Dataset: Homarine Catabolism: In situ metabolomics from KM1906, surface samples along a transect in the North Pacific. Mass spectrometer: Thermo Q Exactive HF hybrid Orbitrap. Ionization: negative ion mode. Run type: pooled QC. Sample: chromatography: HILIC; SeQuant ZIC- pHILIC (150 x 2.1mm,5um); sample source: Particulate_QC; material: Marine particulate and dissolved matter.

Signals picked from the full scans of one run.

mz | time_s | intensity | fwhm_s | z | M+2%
227.032 | 771 | 1.1e5 | 14 | - | -
301.163 | 771 | 1.1e5 | 14 | - | -
138.019 | 771 | 9.6e4 | 73 | - | -
180.958 | 771 | 6.7e4 | 25 | - | -
146.024 | 771 | 6.1e4 | 10 | - | -
333.060 | 772 | 1.9e5 | 12 | - | -
95.024 | 772 | 1.5e5 | 6 | - | -
72.992 | 772 | 5.3e4 | 8 | - | -
67.029 | 772 | 4.8e4 | 5 | - | -
71.013 | 773 | 6.9e4 | 21 | - | -
230.126 | 773 | 5.5e4 | 5 | - | -
82.005 | 773 | 1.6e5 | 14 | - | -
243.018 | 773 | 1.5e5 | 34 | - | -
172.062 | 773 | 8.6e4 | 36 | - | -
219.175 | 773 | 6.5e4 | 35 | - | -
116.024 | 773 | 6.2e4 | 7 | - | -
120.021 | 774 | 1.2e5 | 14 | - | -
150.950 | 774 | 6.5e4 | 14 | - | -
143.071 | 774 | 5.3e4 | 4 | - | -
259.141 | 776 | 1.7e5 | 10 | - | -
288.909 | 776 | 6.5e4 | 9 | - | -
157.997 | 776 | 5.1e4 | 6 | - | -
100.985 | 777 | 2.0e5 | 164 | - | -
115.003 | 777 | 1.1e5 | 28 | - | -
227.028 | 777 | 1.1e5 | 10 | - | -
212.017 | 777 | 9.5e4 | 11 | - | -
135.970 | 777 | 6.7e4 | 17 | - | -
61.036 | 778 | 6.1e4 | 9 | - | -
283.630 | 779 | 5.4e4 | 14 | - | -
74.024 | 779 | 5.3e4 | 15 | - | -
322.045 | 779 | 5.3e4 | 18 | - | -
346.056 | 780 | 8.7e4 | 41 | - | -
207.953 | 780 | 7.1e4 | 42 | - | -
235.121 | 780 | 6.1e4 | 16 | - | -
283.638 | 781 | 6.9e4 | 163 | - | -
230.967 | 781 | 6.3e4 | 5 | - | -
190.919 | 781 | 5.9e4 | 29 | - | -
112.998 | 783 | 8.1e4 | 63 | - | -
238.949 | 783 | 6.5e4 | 20 | - | -
222.930 | 783 | 5.1e4 | 9 | - | -
